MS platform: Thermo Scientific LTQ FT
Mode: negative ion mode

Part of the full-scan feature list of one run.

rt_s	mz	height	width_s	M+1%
1004	527.155	4.9e3	10	-
1006	785.290	9.7e3	13	29
1008	669.266	5.8e3	13	34
1008	647.284	5.6e3	15	30
1010	387.094	9.1e3	13	13
1010	561.058	7.6e3	15	28
1010	455.082	6.8e3	17	19
1010	409.076	6.0e3	13	-
1010	690.200	5.3e3	15	29
1015	902.255	2.8e4	15	37
1017	343.104	4.3e4	29	14
1017	389.110	1.2e4	12	20
1017	411.092	5.9e3	36	28
1017	547.195	5.8e3	14	29
1017	579.107	5.1e3	12	26
1019	359.135	3.1e4	14	15
1019	271.070	1.8e4	19	15
1019	407.173	1.8e4	12	21
1019	249.088	1.6e4	19	13
1019	203.083	1.5e4	19	-
1019	405.141	1.4e4	14	18
1019	429.155	9.9e3	14	22
1019	455.118	7.5e3	14	-
1019	563.226	7.5e3	10	-
1019	563.074	7.4e3	17	19
1019	423.053	6.5e3	19	-
1019	552.194	6.0e3	17	32
1019	445.035	5.5e3	19	-
1019	613.203	5.0e3	10	-
1019	333.041	4.8e3	19	-
1019	607.101	4.8e3	14	-
1019	569.176	4.7e3	14	-
1021	635.248	1.6e4	10	29
1021	431.157	1.4e4	14	18
1021	651.128	1.0e4	14	23
1021	339.058	5.0e3	19	-
1021	467.133	4.9e3	14	-
1023	545.150	1.2e4	16	25
1025	321.146	1.8e4	16	18
1027	583.129	1.1e4	12	24
1029	357.120	2.3e4	12	14
1029	790.281	1.0e4	10	32
1029	289.166	9.6e3	12	16
1029	674.205	5.1e3	13	-
1031	325.093	1.4e4	15	17
1031	439.087	8.7e3	13	-
1031	545.064	7.3e3	13	20
1031	285.062	6.5e3	15	-
1031	329.088	6.4e3	15	-
1031	401.146	5.0e3	15	-
1033	465.105	1.4e4	57	24
1033	391.123	7.8e3	13	-
1035	449.110	1.3e4	15	27
1035	585.345	6.3e3	349	-
1037	407.193	7.3e3	15	-
1040	924.240	1.1e4	13	49
1040	549.185	1.0e4	13	24
1042	442.137	4.8e3	11	24
1044	451.220	1.1e4	13	24
1044	554.136	9.8e3	15	31
1044	307.140	8.4e3	13	-
1046	327.109	3.9e4	13	15
1046	373.115	3.5e4	17	17
1046	686.179	2.0e4	64	32
1046	395.097	1.5e4	15	13
1046	547.080	8.3e3	17	23
1046	655.227	5.1e3	11	-
1048	417.141	3.0e4	15	18
1048	395.193	1.6e4	15	18
1048	1099.322	5.9e3	13	53
1048	676.221	5.7e3	15	30
1053	903.246	3.6e4	11	45
1053	949.251	3.1e4	8	46
1053	405.177	5.0e3	17	-
1055	613.180	1.5e4	13	31
1055	289.166	1.0e4	13	-
1059	220.959	1.9e4	495	-
1059	840.194	6.7e3	53	-
1059	887.251	4.7e3	60	38
1061	365.146	3.2e4	15	15
1061	953.186	7.3e3	54	-
1061	947.167	5.9e3	52	46
1066	630.164	1.4e4	11	26
1066	491.142	6.0e3	15	-
1068	447.189	1.5e4	15	19
1068	405.051	6.1e3	13	-
1070	570.131	5.3e3	11	-
1072	593.247	4.2e4	13	27
1072	521.189	1.1e4	13	28
1072	661.236	6.0e3	13	35
1074	671.149	1.6e4	57	-
1074	387.094	6.4e3	17	28
1074	567.195	5.5e3	17	-
1074	497.189	5.2e3	15	-
1077	341.088	3.6e4	55	18
1077	886.200	2.5e4	53	29
1080	373.115	2.6e4	12	17
1080	1098.311	5.5e3	30	-
1083	371.099	2.9e4	59	-
1083	433.136	1.1e4	16	-
1083	487.147	5.3e3	14	-
1083	547.061	4.7e3	59	39
1085	325.094	3.1e4	57	15
1085	991.174	2.1e4	56	50
1085	545.064	8.1e3	57	-
1085	674.206	6.2e3	57	-
1085	651.195	4.7e3	25	-
1087	807.180	3.0e4	56	36
1087	389.146	1.3e4	14	16
1087	393.081	1.3e4	59	18
1087	1097.307	9.6e3	28	-
1087	1120.318	6.8e3	57	-
1089	819.214	4.2e4	56	23
1089	902.256	3.9e4	18	44
1089	839.191	1.6e4	56	-
1089	924.238	6.5e3	18	45
1089	798.316	5.9e3	51	32
1089	901.170	5.6e3	52	-
1089	851.129	5.0e3	56	40
1089	372.103	4.8e3	57	-
1090	853.128	5.6e3	53	-
1092	457.194	3.7e4	15	15
1092	625.144	1.8e4	57	29
1094	797.313	1.6e4	51	-
1094	1115.317	9.0e3	13	54
1094	820.291	8.5e3	11	34
1094	411.188	4.8e3	15	-
1094	714.198	4.7e3	15	-
1096	687.217	2.5e4	11	28
1096	669.207	1.7e4	15	29
1096	692.215	1.3e4	15	35
1096	691.188	6.8e3	17	-
1096	181.051	6.3e3	17	-
1096	939.284	5.8e3	11	37
1096	685.202	5.8e3	13	-
1096	755.301	5.4e3	9	-
1096	933.258	5.4e3	59	59
1096	379.081	5.0e3	15	-
1096	672.153	5.0e3	53	30
1098	411.092	2.7e4	15	15
1098	563.075	1.9e4	15	21
1098	709.199	1.3e4	11	31
1098	585.057	8.5e3	15	32
1098	479.080	5.4e3	15	-
1101	729.249	1.6e4	12	33
1103	405.141	7.6e3	14	-
1105	593.247	4.2e4	14	28
1105	359.136	2.1e4	14	16
1105	565.158	9.9e3	12	27
1105	754.167	9.2e3	12	38
1105	579.195	6.3e3	10	26
1105	661.235	6.0e3	14	34
1107	663.157	1.1e4	51	28
1109	570.131	1.0e4	35	30
1109	511.111	9.3e3	15	24
1109	579.098	8.3e3	13	28
1109	685.077	6.8e3	15	34
1109	533.093	4.8e3	13	-
1112	727.213	7.1e3	15	35
1114	489.163	5.9e3	15	20
1114	351.167	5.3e3	23	20
1116	700.195	1.1e4	13	34
1118	293.125	5.6e3	15	-
1120	819.224	5.5e3	9	33
1120	641.139	5.1e3	13	25
1120	325.151	4.7e3	15	-
1123	902.255	3.6e4	11	41
1123	924.237	5.5e3	11	46
1127	395.193	3.5e4	13	17
1127	463.181	6.0e3	13	-
1129	473.131	1.2e4	12	-
1131	507.137	8.3e3	12	-
1131	455.098	5.1e3	11	-
1135	771.236	8.8e3	11	27
1135	802.190	7.4e3	11	-
1135	1015.155	5.5e3	11	-
1135	1013.156	5.2e3	13	-
1137	851.130	3.0e4	11	34
1137	947.168	3.0e4	11	34
1137	1120.317	2.9e4	11	53
1137	953.186	2.9e4	11	34
1137	901.171	2.4e4	11	38
1137	1157.311	1.9e4	7	107
1137	875.168	1.8e4	11	36
1137	1059.162	1.5e4	13	36
1137	834.199	1.4e4	9	29
1137	609.148	1.4e4	11	33
1137	879.131	1.2e4	11	40
1137	869.172	1.2e4	13	22
1137	861.236	1.2e4	11	-
1137	969.156	7.9e3	11	-
1137	907.179	7.2e3	11	-
1137	859.221	6.2e3	13	-
1137	829.161	5.8e3	11	-
1137	929.224	5.7e3	14	-
1137	715.270	5.7e3	13	-
1137	855.161	5.0e3	13	-
1138	933.257	2.8e4	11	38
1138	1125.302	2.7e4	9	52
1138	1129.333	7.7e3	7	-
